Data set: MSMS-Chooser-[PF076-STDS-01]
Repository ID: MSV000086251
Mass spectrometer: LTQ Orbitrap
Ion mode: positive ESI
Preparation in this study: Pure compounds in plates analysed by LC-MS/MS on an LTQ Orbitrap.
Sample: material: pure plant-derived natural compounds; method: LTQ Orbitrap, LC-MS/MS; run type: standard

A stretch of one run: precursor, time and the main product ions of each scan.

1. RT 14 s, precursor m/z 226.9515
{"peak_list": {"90.9772": 999, "137.0121": 110, "139.0089": 338, "139.0728": 46, "148.9927": 67, "155.0226": 54, "157.0195": 188, "158.9530": 59, "158.9649": 50, "165.0068": 258, "167.0035": 820, "167.0536": 56, "183.0174": 59, "185.0143": 240}}

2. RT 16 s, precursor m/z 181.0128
{"peak_list": {"84.9604": 126, "101.0036": 999, "102.9994": 867}}

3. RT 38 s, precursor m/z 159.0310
{"peak_list": {"63.9986": 48, "65.9944": 45, "79.0219": 999, "81.0177": 959, "116.0054": 79, "117.0033": 107, "118.0018": 65}}

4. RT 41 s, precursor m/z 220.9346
{"peak_list": {"90.9772": 999, "159.0064": 73, "161.0021": 129}}

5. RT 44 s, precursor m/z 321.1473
{"peak_list": {"84.9604": 193, "162.9735": 82, "180.9842": 210, "182.9792": 97, "187.0865": 80, "200.0814": 83, "201.0893": 56, "202.0975": 183, "213.0897": 59, "214.0974": 340, "215.1053": 680, "216.1107": 50, "242.9836": 56, "321.1471": 999}}

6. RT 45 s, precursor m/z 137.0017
{"peak_list": {"56.9657": 48, "76.9989": 124, "86.0042": 555, "95.0094": 228, "107.0003": 272, "108.9950": 46, "116.0055": 999, "120.0017": 45, "125.0106": 100}}

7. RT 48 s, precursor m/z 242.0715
{"peak_list": {"84.9603": 999, "85.9638": 149, "102.9705": 79, "160.0688": 86, "162.9739": 145, "163.9769": 276, "180.9840": 387, "181.0475": 70, "181.9872": 455, "182.0499": 255, "198.9946": 65, "199.9986": 59, "242.0711": 282}}

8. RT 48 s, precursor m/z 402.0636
{"peak_list": {"187.0865": 78, "200.9727": 30, "202.0973": 110, "215.1053": 742, "402.0634": 999}}

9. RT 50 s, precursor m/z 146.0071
{"peak_list": {"84.9604": 56, "86.0042": 174, "95.0095": 111, "107.0003": 197, "116.0055": 999, "118.0655": 75, "125.0110": 108}}

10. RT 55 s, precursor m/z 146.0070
{"peak_list": {"84.9604": 114, "86.0041": 196, "95.0092": 91, "107.0002": 182, "116.0055": 999, "120.0018": 43, "125.0108": 150}}

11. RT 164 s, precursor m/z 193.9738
{"peak_list": {"58.0661": 258, "107.0494": 101, "135.0441": 999}}

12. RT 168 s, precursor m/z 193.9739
{"peak_list": {"58.0660": 245, "107.0496": 132, "135.0441": 999}}

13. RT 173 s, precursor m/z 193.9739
{"peak_list": {"58.0660": 302, "107.0495": 80, "135.0441": 999}}

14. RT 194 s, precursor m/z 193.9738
{"peak_list": {"58.0660": 252, "107.0496": 150, "135.0440": 999}}

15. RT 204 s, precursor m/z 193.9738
{"peak_list": {"58.0659": 235, "107.0495": 93, "135.0440": 999}}

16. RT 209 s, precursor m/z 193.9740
{"peak_list": {"58.0660": 237, "107.0495": 98, "135.0441": 999}}

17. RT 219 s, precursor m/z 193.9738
{"peak_list": {"58.0660": 283, "107.0494": 87, "135.0439": 999, "170.9579": 46}}

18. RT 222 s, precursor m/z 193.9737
{"peak_list": {"58.0660": 244, "107.0493": 101, "135.0440": 999}}

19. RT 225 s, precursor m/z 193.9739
{"peak_list": {"58.0660": 288, "107.0494": 88, "135.0441": 999}}

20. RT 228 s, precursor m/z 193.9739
{"peak_list": {"58.0661": 231, "107.0495": 62, "135.0441": 999}}

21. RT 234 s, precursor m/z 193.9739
{"peak_list": {"58.0660": 304, "107.0497": 81, "135.0441": 999}}

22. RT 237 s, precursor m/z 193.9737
{"peak_list": {"58.0660": 300, "107.0491": 93, "135.0440": 999}}

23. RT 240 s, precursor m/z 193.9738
{"peak_list": {"58.0660": 260, "107.0494": 102, "135.0441": 999}}

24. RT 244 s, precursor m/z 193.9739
{"peak_list": {"58.0661": 280, "107.0495": 93, "135.0442": 999}}

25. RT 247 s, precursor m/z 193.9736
{"peak_list": {"58.0659": 233, "107.0494": 98, "135.0439": 999}}

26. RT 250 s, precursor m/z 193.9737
{"peak_list": {"58.0659": 282, "107.0494": 71, "135.0440": 999, "170.9578": 52}}

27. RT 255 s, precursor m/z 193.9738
{"peak_list": {"58.0660": 258, "107.0494": 121, "135.0440": 999, "152.9476": 43}}

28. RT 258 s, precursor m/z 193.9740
{"peak_list": {"58.0660": 280, "107.0498": 84, "135.0442": 999}}

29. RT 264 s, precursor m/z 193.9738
{"peak_list": {"58.0660": 272, "107.0496": 72, "135.0441": 999, "170.9573": 62}}

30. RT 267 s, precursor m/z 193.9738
{"peak_list": {"58.0660": 210, "107.0492": 63, "135.0440": 999}}
